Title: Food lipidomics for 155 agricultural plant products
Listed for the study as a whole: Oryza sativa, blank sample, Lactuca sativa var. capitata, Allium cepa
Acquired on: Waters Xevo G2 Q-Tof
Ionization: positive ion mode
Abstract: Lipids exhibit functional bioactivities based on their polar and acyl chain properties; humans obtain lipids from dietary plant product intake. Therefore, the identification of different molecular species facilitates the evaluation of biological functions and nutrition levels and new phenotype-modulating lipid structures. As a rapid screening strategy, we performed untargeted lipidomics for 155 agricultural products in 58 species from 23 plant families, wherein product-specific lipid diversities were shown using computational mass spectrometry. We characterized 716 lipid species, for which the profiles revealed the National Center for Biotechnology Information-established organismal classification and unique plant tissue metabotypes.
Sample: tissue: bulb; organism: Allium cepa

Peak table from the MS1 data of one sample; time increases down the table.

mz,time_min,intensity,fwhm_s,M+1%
153.128,0.85,3.6e2,2,-
340.929,0.86,9.5e2,5,-
197.001,0.86,8.4e2,9,-
147.932,0.86,8.2e2,14,-
574.948,0.86,6.3e2,3,-
201.040,0.86,4.4e2,3,-
551.010,0.86,2.8e2,2,-
251.005,0.86,4.4e2,1,-
190.954,0.86,3.2e2,3,-
578.966,0.86,3.1e2,4,-
244.266,0.86,3.0e2,2,-
268.002,0.87,5.5e2,3,-
576.948,0.87,5.0e2,6,-
168.929,0.87,3.2e2,3,-
307.039,0.87,4.7e2,2,-
171.150,0.87,4.0e2,7,-
195.000,0.88,8.6e2,7,-
357.009,0.88,5.1e2,1,-
343.928,0.88,3.4e2,2,-
147.030,0.88,6.0e2,3,-
288.290,0.89,9.3e2,2,-
129.104,0.89,3.0e2,2,-
163.029,0.89,4.1e2,6,-
521.015,0.89,3.5e2,5,-
135.117,0.89,2.9e2,3,-
116.981,0.89,2.8e2,2,-
149.021,0.89,2.8e2,3,-
147.928,0.89,2.8e2,2,-
269.021,0.90,5.7e2,2,-
155.975,0.90,5.2e2,2,-
447.030,0.90,2.8e2,2,-
397.051,0.90,2.8e2,2,-
237.048,0.90,4.3e2,1,-
169.088,0.90,4.3e2,1,-
517.012,0.91,7.7e2,2,30
344.930,0.91,3.1e2,3,-
171.082,0.91,2.9e2,8,-
288.288,0.91,7.0e2,3,-
188.962,0.92,5.8e2,1,-
147.033,0.92,4.0e2,1,-
295.028,0.92,2.8e2,1,-
144.987,0.92,9.0e2,3,-
159.086,0.92,4.2e2,3,-
431.028,0.92,4.0e2,1,-
344.944,0.93,3.7e2,3,-
517.001,0.93,3.3e2,2,-
118.086,0.93,6.2e2,4,-
307.030,0.93,3.8e2,4,-
464.925,0.94,5.0e2,2,-
170.128,0.94,4.3e2,3,-
201.045,0.94,3.2e2,1,-
378.996,0.94,2.8e2,2,-
277.182,0.95,4.9e2,2,-
144.981,0.95,5.2e2,3,-
190.966,0.95,3.3e2,2,-
210.967,0.95,3.2e2,1,-
304.284,0.95,3.0e2,1,-
155.975,0.96,4.2e2,6,-
422.954,0.96,3.7e2,2,-
386.968,0.96,3.4e2,2,-
197.000,0.97,7.5e2,6,-
170.124,0.97,6.6e2,2,-
391.284,0.97,3.6e2,2,-
207.153,0.97,3.0e2,1,-
187.134,0.98,3.9e2,4,-
203.058,0.98,6.6e2,3,-
519.024,0.98,6.2e2,3,-
171.145,0.98,3.4e2,2,-
188.958,0.99,9.2e2,12,-
388.986,0.99,7.1e2,2,-
170.134,0.99,3.9e2,2,-
159.077,0.99,3.2e2,2,-
294.206,0.99,8.8e2,7,-
163.024,0.99,4.0e2,4,-
144.982,1.00,6.7e2,5,-
147.027,1.00,4.5e2,1,-
161.009,1.00,4.5e2,2,-
284.998,1.00,3.0e2,2,-
226.966,1.00,2.9e2,1,-
233.009,1.00,4.0e2,2,-
131.048,1.00,8.5e2,2,-
145.010,1.00,6.9e2,2,-
182.984,1.00,4.5e2,5,-
170.130,1.01,5.4e2,2,-
147.932,1.01,7.9e2,12,-
118.083,1.01,4.2e2,2,-
115.075,1.02,4.6e2,10,-
269.001,1.02,3.9e2,2,-
454.911,1.02,3.9e2,2,-
168.928,1.02,3.1e2,3,-
452.921,1.02,5.5e2,2,-
277.179,1.02,4.7e2,1,-
389.990,1.02,3.2e2,1,-
159.086,1.02,3.2e2,2,-
551.007,1.03,7.1e2,6,-
196.997,1.03,4.7e2,3,-
460.988,1.03,3.5e2,1,-
171.084,1.03,3.3e2,6,-
114.046,1.03,3.3e2,4,-
130.045,1.03,3.0e2,2,-
